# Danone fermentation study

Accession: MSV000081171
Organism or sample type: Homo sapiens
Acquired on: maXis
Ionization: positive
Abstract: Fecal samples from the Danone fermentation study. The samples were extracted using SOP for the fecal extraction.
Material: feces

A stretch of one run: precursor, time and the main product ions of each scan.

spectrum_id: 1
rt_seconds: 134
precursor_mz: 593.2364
data:
  337.1058: 999
  279.1187: 423
  339.1104: 113
  281.1323: 104
  338.1100: 92
  400.1144: 75
  337.0655: 68
  277.1071: 63
  314.0582: 63
  338.0667: 60
  149.1264: 56
  323.0249: 56
  555.0215: 56
  280.1256: 53
  296.0363: 51
  410.0771: 50
  299.0003: 48
  302.0545: 48

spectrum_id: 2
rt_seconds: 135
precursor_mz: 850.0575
data:
  808.0012: 999
  850.0651: 281
  808.9938: 148
  317.9428: 74
  451.9543: 59
  245.9374: 54
  325.1568: 54
  543.9608: 54
  695.9825: 54
  675.9652: 52
  339.9362: 51
  437.5011: 48
  716.2303: 46
  340.9284: 45
  563.9774: 43
  606.7868: 43
  655.9539: 43
  673.9543: 42

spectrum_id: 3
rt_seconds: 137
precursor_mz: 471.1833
data:
  471.1816: 999
  236.0134: 105
  469.1670: 96
  209.0789: 85
  330.2086: 65
  314.0906: 61
  249.0485: 59
  411.7246: 59
  441.1693: 59
  123.0234: 58
  443.0158: 58
  149.0235: 56
  447.2955: 56
  238.9002: 54
  469.1157: 54
  270.3213: 51
  300.0284: 51
  384.9811: 49

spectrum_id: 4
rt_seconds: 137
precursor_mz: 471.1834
data:
  471.1855: 999
  337.1038: 188
  234.0833: 153
  373.7081: 153
  235.1044: 116
  354.0698: 116
  209.0357: 113
  366.1308: 100
  215.0177: 97
  358.1352: 94
  165.0000: 91
  275.1923: 91
  286.0818: 88
  340.1145: 85
  185.0426: 81
  370.1053: 75
  168.0703: 72
  316.3288: 72

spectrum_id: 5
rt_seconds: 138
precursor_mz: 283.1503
data:
  283.1495: 999
  265.1382: 168
  281.1365: 168
  105.0309: 132
  127.1134: 107
  261.9794: 99
  176.0997: 88
  263.1876: 88
  99.0480: 85
  167.0443: 85
  246.9587: 85
  221.2236: 83
  223.0588: 83
  193.1526: 77
  152.0210: 74
  160.9884: 74
  266.1448: 74
  255.1385: 69

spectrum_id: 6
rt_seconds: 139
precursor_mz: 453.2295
data:
  453.2284: 999
  435.2130: 480
  149.0582: 166
  451.1066: 145
  220.1035: 99
  338.1322: 94
  322.9682: 91
  309.0375: 88
  258.0255: 86
  317.3191: 86
  442.0305: 83
  181.0583: 78
  315.9840: 75
  407.0607: 75
  167.0727: 72
  290.0697: 72
  114.0622: 70
  216.8837: 70

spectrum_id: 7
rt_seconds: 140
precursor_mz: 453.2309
data:
  453.2335: 999
  435.2226: 223
  140.0486: 142
  443.7281: 120
  317.1642: 116
  416.9133: 116
  212.1231: 113
  335.1606: 110
  304.1186: 107
  107.0460: 103
  151.0048: 103
  451.2068: 103
  155.1031: 100
  131.0500: 97
  287.0774: 97
  254.0142: 94
  248.1277: 91
  285.0355: 87

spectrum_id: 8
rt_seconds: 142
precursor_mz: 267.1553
data:
  267.1559: 999
  191.1152: 92
  249.1476: 92
  181.0304: 77
  250.0437: 77
  209.1171: 75
  258.9135: 70
  84.9599: 68
  217.0820: 68
  227.1000: 68
  174.9916: 62
  172.9579: 60
  207.0041: 60
  248.0847: 60
  76.0746: 55
  249.1087: 53
  147.1068: 51
  197.0202: 47

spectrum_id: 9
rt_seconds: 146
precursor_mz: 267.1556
data:
  267.1537: 999
  228.9356: 63
  251.1356: 63
  249.0565: 59
  232.0516: 58
  145.0997: 53
  184.0701: 51
  142.0811: 50
  242.8835: 46
  109.1025: 45
  112.0500: 45
  215.0271: 45
  249.1549: 43
  209.0265: 41
  249.1128: 41
  117.0522: 40
  118.9964: 40
  197.0083: 40

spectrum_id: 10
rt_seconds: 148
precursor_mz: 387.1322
data:
  387.1317: 999
  249.0627: 481
  231.0510: 422
  213.0477: 172
  195.0318: 144
  334.1054: 133
  214.0426: 119
  385.0887: 94
  385.2188: 92
  244.0302: 89
  301.1065: 87
  258.0976: 85
  299.7236: 82
  183.0104: 78
  170.0763: 76
  188.0937: 76
  351.1377: 76
  141.0217: 73

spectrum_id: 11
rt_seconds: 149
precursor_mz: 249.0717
data:
  249.0735: 999
  215.0238: 53
  157.0855: 46
  141.1159: 40
  231.1158: 40
  236.9437: 40
  126.0406: 37
  202.0709: 35
  228.0622: 34
  160.0225: 33
  141.0658: 31
  185.1146: 30
  132.0330: 29
  135.1160: 29
  153.0144: 29
  157.0502: 29
  245.1018: 27
  121.0994: 26

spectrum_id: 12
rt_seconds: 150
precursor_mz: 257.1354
data:
  257.1343: 999
  97.0679: 130
  99.0821: 107
  250.9228: 107
  169.0198: 101
  204.0356: 101
  81.0708: 96
  194.0464: 96
  245.0831: 93
  184.1022: 87
  203.1025: 87
  221.1265: 87
  94.0757: 81
  235.0641: 81
  121.0582: 78
  84.9035: 75
  210.1042: 75
  237.0803: 75

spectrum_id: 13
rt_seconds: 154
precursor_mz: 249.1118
data:
  249.1099: 999
  141.0708: 132
  170.0705: 127
  204.0788: 120
  159.0765: 118
  215.9600: 111
  187.0718: 104
  207.1058: 95
  231.1001: 90
  191.0720: 88
  205.0811: 81
  121.0647: 76
  121.0970: 69
  179.0657: 69
  123.0435: 67
  140.0584: 67
  201.0085: 67
  216.0611: 67

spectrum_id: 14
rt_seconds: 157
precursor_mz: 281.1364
data:
  281.1379: 999
  251.1277: 313
  247.9784: 98
  151.0729: 95
  197.0364: 81
  140.0037: 78
  204.0764: 78
  268.0730: 78
  123.0439: 76
  172.9433: 76
  267.0239: 73
  148.0529: 66
  169.9902: 66
  111.1053: 64
  261.0990: 64
  135.0794: 59
  195.0998: 59
  265.1382: 59

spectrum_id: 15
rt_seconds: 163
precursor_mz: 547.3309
data:
  337.1043: 999
  547.3361: 652
  133.0846: 546
  177.1104: 421
  89.0598: 419
  233.0798: 303
  338.1081: 194
  545.2043: 193
  459.2857: 107
  526.9945: 106
  221.1391: 86
  277.1088: 73
  131.0686: 70
  89.9431: 61
  189.0788: 60
  236.9718: 58
  327.2020: 57
  395.0430: 55

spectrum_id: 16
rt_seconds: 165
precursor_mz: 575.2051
data:
  575.2086: 999
  337.1047: 760
  365.1348: 591
  338.1114: 127
  261.1071: 124
  267.1593: 124
  537.9989: 117
  505.1426: 91
  254.1793: 89
  343.1437: 87
  113.9903: 82
  109.0289: 75
  207.0697: 75
  315.1352: 75
  413.1586: 75
  508.1392: 75
  181.0516: 73
  551.8835: 73

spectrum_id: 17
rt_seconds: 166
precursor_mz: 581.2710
data:
  267.1558: 999
  337.1064: 250
  268.1591: 162
  338.1060: 45
  523.2767: 44
  249.1496: 22
  261.8545: 21
  524.2816: 21
  250.1406: 19
  424.1116: 19
  177.0903: 18
  267.0659: 18
  323.1474: 18
  266.1458: 17
  312.9819: 17
  195.0252: 17
  531.5352: 17
  175.8075: 16

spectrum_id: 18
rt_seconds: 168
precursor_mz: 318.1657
data:
  318.1656: 999
  150.0608: 691
  149.0590: 632
  106.0371: 162
  199.0605: 128
  151.0644: 118
  254.9118: 118
  222.9526: 112
  189.0470: 109
  311.0708: 109
  243.0953: 100
  223.1329: 96
  253.0822: 96
  278.8547: 87
  316.0800: 87
  305.0889: 84
  145.9613: 81
  161.0579: 81

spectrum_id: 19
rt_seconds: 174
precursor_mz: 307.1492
data:
  307.1520: 999
  237.0691: 59
  305.1318: 59
  284.0586: 47
  137.0154: 45
  135.0711: 44
  291.1700: 44
  195.0681: 42
  153.0887: 40
  181.0398: 40
  296.0435: 40
  297.0509: 40
  105.0355: 38
  221.0716: 38
  272.2668: 38
  177.1319: 37
  83.0870: 35
  119.0749: 35

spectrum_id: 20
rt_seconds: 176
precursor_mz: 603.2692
data:
  415.1643: 999
  263.0798: 432
  245.0695: 329
  416.1685: 258
  227.0593: 147
  433.1728: 53
  264.0846: 51
  209.0481: 50
  417.1685: 42
  246.0755: 28
  228.0602: 22
  281.0901: 21
  419.1573: 19
  569.2168: 12
  197.0510: 12
  434.1782: 12
  365.1386: 11

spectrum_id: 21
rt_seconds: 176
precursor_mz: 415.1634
data:
  415.1634: 999
  263.0789: 719
  245.0694: 537
  227.0575: 211
  264.0843: 101
  209.0518: 90
  281.0945: 83
  189.0430: 72
  263.0456: 48
  149.0581: 45
  246.0768: 42
  244.0756: 28
  227.0297: 27
  219.0882: 26
  228.0659: 26
  165.0209: 26
  258.9176: 26
  397.1319: 24

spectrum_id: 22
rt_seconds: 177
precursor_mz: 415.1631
data:
  415.1664: 999
  245.0688: 801
  263.0796: 790
  227.0582: 367
  189.0420: 234
  149.0585: 173
  281.0928: 136
  189.1116: 120
  370.1158: 106
  173.0480: 92
  353.1096: 89
  413.2095: 89
  171.0349: 83
  156.9865: 81
  182.0533: 81
  218.0149: 81
  85.1003: 78
  137.0958: 78

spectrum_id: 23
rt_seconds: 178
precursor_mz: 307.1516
data:
  307.1493: 999
  305.1346: 162
  180.1008: 117
  213.1154: 115
  286.0917: 104
  131.0502: 79
  291.1736: 79
  181.0796: 75
  141.0609: 68
  165.0531: 68
  246.1322: 66
  297.7163: 66
  118.0877: 64
  191.0233: 64
  279.9816: 64
  105.0386: 62
  126.0911: 60
  153.0943: 60

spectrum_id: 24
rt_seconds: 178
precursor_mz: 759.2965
data:
  445.1851: 999
  446.1887: 336
  569.2032: 137
  337.1086: 131
  336.1502: 129
  447.1771: 120
  740.0440: 118
  743.4265: 115
  279.0581: 109
  570.2178: 109
  632.1520: 106
  707.8292: 104
  211.0949: 101
  294.1425: 101
  448.1674: 101
  595.6591: 98
  605.6036: 98
  408.0375: 95

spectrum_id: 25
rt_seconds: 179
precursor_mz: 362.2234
data:
  89.0595: 999
  133.0845: 771
  163.0751: 474
  177.1110: 459
  164.0772: 205
  221.1345: 169
  102.0692: 166
  105.0325: 157
  124.0822: 155
  155.0983: 155
  168.1045: 146
  137.0595: 132
  199.1265: 132
  263.0872: 103
  115.0767: 100
  90.9432: 91
  179.0731: 80
  239.9993: 80

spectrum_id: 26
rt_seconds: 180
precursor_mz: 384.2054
data:
  384.2038: 999
  382.1889: 103
  188.1056: 80
  381.7025: 73
  373.2150: 70
  195.0745: 61
  95.0507: 59
  267.1986: 57
  315.0625: 57
  245.0660: 54
  133.0846: 51
  210.1180: 46
  107.0471: 45
  150.0609: 45
  320.1641: 45
  353.6713: 45
  149.0585: 44
  262.0189: 44

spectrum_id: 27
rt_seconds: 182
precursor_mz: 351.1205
data:
  351.1191: 999
  105.0331: 108
  149.0968: 106
  233.0660: 93
  333.2194: 84
  293.1347: 76
  251.1218: 73
  152.0289: 67
  316.1863: 64
  309.9815: 59
  155.1017: 57
  130.0833: 56
  197.0793: 56
  341.1685: 54
  99.0449: 52
  267.0574: 52
  143.1669: 49
  229.0422: 49

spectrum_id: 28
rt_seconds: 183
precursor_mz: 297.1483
data:
  279.1349: 999
  297.1502: 508
  280.1422: 438
  133.0649: 371
  237.0879: 346
  219.0789: 252
  199.0786: 228
  211.0751: 213
  221.0961: 167
  223.1120: 155
  261.1242: 127
  155.0826: 114
  236.0835: 104
  202.0781: 98
  233.1009: 93
  295.1887: 92
  191.0853: 89
  223.0774: 87

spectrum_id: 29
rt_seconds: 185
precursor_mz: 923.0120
data:
  923.0109: 999
  789.9895: 552
  677.9770: 410
  565.9608: 201
  321.9300: 166
  247.9326: 138
  453.9460: 114
  790.9940: 92
  433.9431: 71
  678.9775: 69
  250.9129: 68
  341.9331: 66
  319.9312: 64
  657.9665: 56
  245.9344: 56
  545.9523: 56
  229.9206: 54
  411.9405: 47

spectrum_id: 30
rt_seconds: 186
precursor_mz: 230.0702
data:
  230.0707: 999
  105.0335: 616
  215.0224: 344
  197.0118: 263
  149.0587: 197
  179.0017: 145
  150.0630: 121
  225.0654: 92
  163.0266: 84
  181.0376: 80
  160.9909: 72
  106.0358: 64
  207.0516: 57
  216.0260: 32
  77.0390: 25
  151.0612: 15
  212.0973: 13
  119.0023: 13

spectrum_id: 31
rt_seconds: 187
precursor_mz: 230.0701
data:
  230.0703: 999
  105.0336: 530
  215.0229: 282
  197.0117: 197
  149.0598: 150
  150.0618: 113
  179.0016: 93
  207.0530: 72
  225.0634: 69
  163.0284: 53
  160.9896: 51
  181.0363: 45
  106.0357: 38
  216.0260: 26
  145.0147: 23
  95.0490: 23
  77.0384: 22
  212.0986: 20

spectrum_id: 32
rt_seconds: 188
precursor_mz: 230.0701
data:
  230.0700: 999
  105.0335: 594
  215.0225: 382
  197.0118: 227
  179.0030: 169
  150.0635: 144
  149.0596: 141
  106.0376: 106
  181.0386: 96
  163.0284: 80
  207.0543: 79
  160.9917: 64
  225.0632: 52
  77.0391: 35
  95.0487: 31
  145.0182: 29
  216.0245: 27
  212.0988: 26

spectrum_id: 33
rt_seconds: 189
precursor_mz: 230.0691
data:
  230.0706: 999
  105.0331: 700
  215.0228: 423
  197.0129: 199
  150.0649: 151
  149.0595: 122
  179.0031: 105
  106.0365: 92
  225.0648: 90
  181.0391: 70
  163.0289: 69
  160.9913: 61
  212.1006: 36
  207.0504: 31
  145.0148: 30
  95.0476: 28
  198.0140: 26
  211.0788: 19

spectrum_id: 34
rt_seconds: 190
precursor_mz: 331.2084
data:
  149.0589: 999
  331.2101: 929
  150.0630: 87
  329.1906: 82
  197.0126: 36
  233.0808: 35
  230.0671: 33
  105.0329: 31
  149.0233: 31
  106.0357: 29
  285.0680: 27
  225.0797: 25
  329.1445: 23
  161.9601: 22
  241.0379: 22
  229.0752: 19
  282.0959: 19
  315.1216: 19

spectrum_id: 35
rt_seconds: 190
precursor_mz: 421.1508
data:
  149.0593: 999
  211.0948: 920
  421.1549: 575
  247.0826: 476
  105.0337: 207
  150.0607: 185
  229.0755: 176
  197.0115: 105
  285.0712: 100
  249.0525: 80
  213.1133: 77
  230.0727: 69
  74.9112: 67
  182.0616: 60
  315.1697: 60
  189.0534: 55
  233.1249: 51
  194.1198: 49

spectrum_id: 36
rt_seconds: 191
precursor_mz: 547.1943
data:
  337.1047: 999
  338.1064: 190
  233.0786: 121
  181.0471: 15
  339.1037: 11
  234.0778: 11
  526.9864: 10

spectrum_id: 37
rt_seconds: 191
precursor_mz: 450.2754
data:
  133.0857: 999
  89.0591: 640
  177.1122: 316
  155.0975: 305
  199.1233: 190
  221.1401: 170
  80.0563: 131
  134.0857: 111
  243.1504: 105
  90.0643: 93
  124.0822: 92
  233.0807: 84
  123.0800: 79
  146.0933: 71
  200.1310: 64
  131.0642: 62
  179.0004: 60
  363.1039: 59

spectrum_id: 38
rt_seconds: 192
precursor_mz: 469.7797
data:
  133.0873: 999
  261.1107: 496
  461.7650: 484
  461.2687: 468
  89.0588: 421
  210.1179: 306
  188.1040: 262
  469.7833: 244
  199.1207: 212
  177.1154: 209
  450.2758: 203
  342.1924: 197
  144.0755: 172
  283.0276: 165
  467.2491: 165
  277.1006: 162
  299.1501: 156
  233.0783: 153

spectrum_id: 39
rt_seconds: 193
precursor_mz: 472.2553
data:
  472.2594: 999
  233.0780: 327
  133.0822: 185
  469.7608: 179
  469.2580: 177
  149.0591: 169
  261.1024: 154
  188.1050: 120
  461.2614: 120
  166.0860: 112
  254.1456: 101
  262.1042: 91
  285.0593: 91
  185.0885: 88
  265.1408: 84
  215.0229: 80
  196.0888: 76
  275.0225: 74

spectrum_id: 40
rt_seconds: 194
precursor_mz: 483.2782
data:
  133.0845: 999
  89.0599: 906
  221.1403: 339
  188.1063: 334
  210.1143: 317
  177.1133: 301
  144.0753: 267
  362.1942: 245
  361.1880: 241
  166.0910: 197
  199.1255: 173
  232.1306: 157
  87.0422: 123
  231.1227: 123
  243.1520: 116
  134.0892: 114
  481.2622: 112
  483.2731: 108

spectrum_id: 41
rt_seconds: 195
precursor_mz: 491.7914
data:
  133.0867: 999
  89.0603: 945
  483.2868: 945
  484.2698: 741
  334.1019: 634
  166.0950: 602
  232.1303: 602
  199.1234: 570
  151.0802: 494
  87.0497: 451
  336.1013: 451
  380.6504: 451
  483.7819: 430
  285.0614: 419
  303.0319: 419
  346.0326: 398
  197.0077: 387
  373.0416: 387

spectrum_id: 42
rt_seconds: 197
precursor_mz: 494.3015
data:
  133.0856: 999
  177.1106: 905
  89.0589: 762
  155.0992: 447
  221.1406: 349
  87.0424: 199
  243.1504: 185
  80.0549: 164
  265.1638: 132
  491.7538: 123
  303.0258: 119
  102.0688: 112
  124.0805: 110
  134.0922: 103
  233.0714: 102
  197.0150: 94
  160.9901: 77
  163.0353: 77

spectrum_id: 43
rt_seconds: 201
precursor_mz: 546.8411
data:
  337.1046: 999
  338.1071: 193
  233.0795: 143
  89.0583: 141
  133.0865: 126
  177.1120: 94
  221.1362: 57
  339.1046: 36
  210.1131: 35
  87.0436: 31
  144.0758: 29
  80.0543: 27
  188.1026: 23
  545.2869: 23
  175.0979: 22
  317.7025: 22
  199.1256: 22
  516.2933: 21

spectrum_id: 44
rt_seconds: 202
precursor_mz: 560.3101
data:
  560.3108: 999
  558.3339: 244
  133.0858: 178
  89.0609: 153
  166.0928: 113
  549.3105: 110
  557.8202: 98
  144.0787: 88
  550.3267: 83
  329.1039: 67
  277.0930: 64
  187.9519: 63
  557.3045: 58
  557.7562: 57
  261.1063: 55
  276.1422: 55
  221.1386: 52
  177.1103: 51

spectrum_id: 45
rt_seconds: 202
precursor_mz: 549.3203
data:
  337.1045: 999
  338.1082: 250
  233.0814: 117
  133.0844: 96
  177.1123: 55
  210.1144: 51
  339.1136: 40
  87.0445: 36
  89.0592: 25
  144.0767: 25
  232.1315: 24
  505.3048: 24
  526.9968: 24
  132.9765: 21
  229.0794: 21
  265.1646: 21
  243.1567: 21
  154.9968: 21

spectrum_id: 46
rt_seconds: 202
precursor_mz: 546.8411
data:
  337.1051: 999
  338.1078: 151
  233.0767: 106
  89.0594: 51
  234.0823: 46
  177.1135: 29
  133.0837: 28
  232.1272: 26
  339.1129: 26
  144.0788: 22
  544.7990: 21
  155.1008: 20
  544.1919: 19
  331.0504: 17
  210.1140: 17
  199.1281: 16
  166.0922: 16
  515.2700: 16

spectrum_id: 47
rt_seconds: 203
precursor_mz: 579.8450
data:
  579.8525: 999
  89.0596: 941
  133.0855: 703
  571.3524: 526
  177.1115: 436
  144.0774: 366
  298.1722: 304
  569.3541: 304
  571.8359: 300
  276.1537: 275
  267.1550: 234
  571.3132: 218
  83.0307: 214
  232.1302: 206
  243.1561: 206
  132.9061: 185
  221.1339: 181
  218.1012: 164

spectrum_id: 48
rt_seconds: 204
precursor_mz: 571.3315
data:
  89.0596: 999
  365.1357: 844
  133.0853: 792
  177.1118: 278
  188.1039: 222
  144.0770: 207
  232.1314: 205
  178.1223: 161
  254.1402: 161
  568.8503: 153
  276.1612: 150
  571.3273: 144
  337.1099: 134
  166.0944: 127
  243.1346: 111
  397.1595: 111
  569.3167: 111
  288.1935: 107

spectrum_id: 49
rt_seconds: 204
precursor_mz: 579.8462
data:
  133.0851: 999
  579.8519: 645
  232.1319: 562
  571.3266: 364
  571.8334: 350
  188.1067: 328
  177.1128: 281
  367.1490: 274
  210.1213: 270
  337.1024: 231
  89.0591: 224
  371.1147: 195
  178.1115: 188
  87.0451: 184
  577.8653: 177
  254.1444: 162
  267.1496: 155
  233.0727: 148

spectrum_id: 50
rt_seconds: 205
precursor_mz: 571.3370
data:
  365.1355: 999
  133.0852: 492
  366.1340: 243
  134.0883: 218
  177.1160: 155
  233.0665: 155
  569.2628: 146
  359.1527: 135
  89.0630: 126
  164.1037: 120
  289.1075: 115
  232.1229: 103
  144.0774: 100
  205.0902: 100
  227.0561: 94
  437.3036: 94
  213.0233: 92
  442.0581: 92

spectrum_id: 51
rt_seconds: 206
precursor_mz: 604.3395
data:
  604.3378: 999
  289.1034: 301
  602.3566: 289
  593.3451: 223
  89.0598: 147
  337.1027: 141
  365.1425: 135
  601.3309: 127
  601.8528: 122
  593.8497: 115
  221.1435: 91
  177.1125: 90
  337.2085: 70
  166.0912: 65
  387.1604: 65
  197.0152: 62
  175.0997: 61
  261.1023: 59

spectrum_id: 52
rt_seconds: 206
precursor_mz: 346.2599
data:
  346.2618: 999
  164.0777: 197
  163.0738: 177
  291.1969: 151
  210.0694: 117
  173.1109: 114
  197.0069: 100
  327.1840: 100
  279.0854: 97
  165.0852: 91
  175.0968: 91
  214.1313: 91
  155.1014: 88
  299.1196: 88
  186.0547: 86
  300.0865: 86
  105.0302: 83
  153.0883: 77

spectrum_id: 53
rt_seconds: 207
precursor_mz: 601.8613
data:
  133.0848: 999
  177.1122: 586
  89.0619: 512
  289.1059: 387
  590.8666: 302
  221.1417: 284
  337.1060: 229
  243.1526: 217
  146.0936: 206
  407.0511: 195
  149.0581: 192
  593.3381: 188
  197.0118: 184
  291.1557: 184
  212.1282: 159
  582.3314: 159
  80.0566: 155
  136.9407: 147

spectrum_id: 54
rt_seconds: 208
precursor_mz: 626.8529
data:
  626.8531: 999
  623.8684: 352
  89.0608: 301
  624.3776: 179
  615.3540: 171
  133.0907: 159
  624.8794: 130
  232.1306: 108
  149.0597: 96
  195.1021: 95
  144.0750: 91
  219.1240: 90
  287.1452: 81
  624.3378: 81
  265.1391: 76
  153.0888: 74
  463.4214: 73
  623.3522: 71

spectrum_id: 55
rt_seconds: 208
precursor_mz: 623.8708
data:
  622.0276: 999
  623.8700: 706
  89.0594: 345
  615.3615: 314
  133.0853: 300
  615.8638: 300
  621.8925: 276
  612.8780: 207
  337.1062: 188
  621.3970: 185
  188.1035: 155
  149.0594: 152
  616.3525: 145
  604.3723: 136
  221.1357: 131
  320.7011: 121
  251.0828: 119
  245.9349: 117

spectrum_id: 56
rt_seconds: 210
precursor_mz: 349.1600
data:
  349.1623: 999
  347.1846: 227
  347.1478: 127
  346.6723: 114
  303.1155: 88
  189.1238: 81
  215.0442: 81
  110.1063: 74
  261.1216: 74
  187.0077: 72
  322.1587: 70
  323.1077: 70
  171.1185: 67
  328.7969: 67
  147.0786: 65
  199.0596: 65
  333.1612: 65
  149.0600: 60

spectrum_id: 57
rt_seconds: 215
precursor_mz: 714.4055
data:
  714.4042: 999
  711.9114: 208
  149.0582: 168
  133.0865: 166
  217.0802: 143
  703.9248: 135
  655.5167: 121
  557.3116: 109
  145.0838: 107
  470.0992: 107
  712.3582: 107
  296.6753: 104
  351.2149: 104
  549.4568: 101
  712.4185: 101
  656.1077: 98
  501.8261: 93
  580.1989: 93

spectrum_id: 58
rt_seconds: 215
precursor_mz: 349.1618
data:
  349.1603: 999
  347.1087: 53
  347.1870: 48
  105.0323: 39
  163.0739: 36
  143.1061: 32
  155.1059: 32
  223.1281: 32
  287.1153: 30
  307.1571: 30
  152.0746: 29
  207.0656: 28
  303.1787: 27
  263.1008: 26
  284.9421: 26
  333.2007: 26
  256.0652: 26
  300.9205: 26

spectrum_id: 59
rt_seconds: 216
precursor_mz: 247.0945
data:
  247.0922: 999
  231.0573: 142
  131.0005: 114
  212.0506: 111
  220.1036: 111
  153.0685: 107
  219.0546: 107
  160.0504: 93
  220.0439: 86
  236.1205: 86
  153.0247: 83
  160.9900: 76
  240.9302: 76
  215.0235: 62
  228.9908: 55
  237.0763: 55

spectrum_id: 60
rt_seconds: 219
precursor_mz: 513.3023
data:
  133.0869: 999
  89.0598: 508
  232.1315: 401
  177.1140: 391
  199.1252: 301
  511.2815: 249
  111.0740: 214
  173.0817: 200
  211.0561: 197
  190.1173: 190
  490.1228: 176
  210.1045: 173
  233.0760: 166
  349.6613: 162
  408.4128: 156
  80.0516: 142
  387.7453: 142
  511.2405: 142
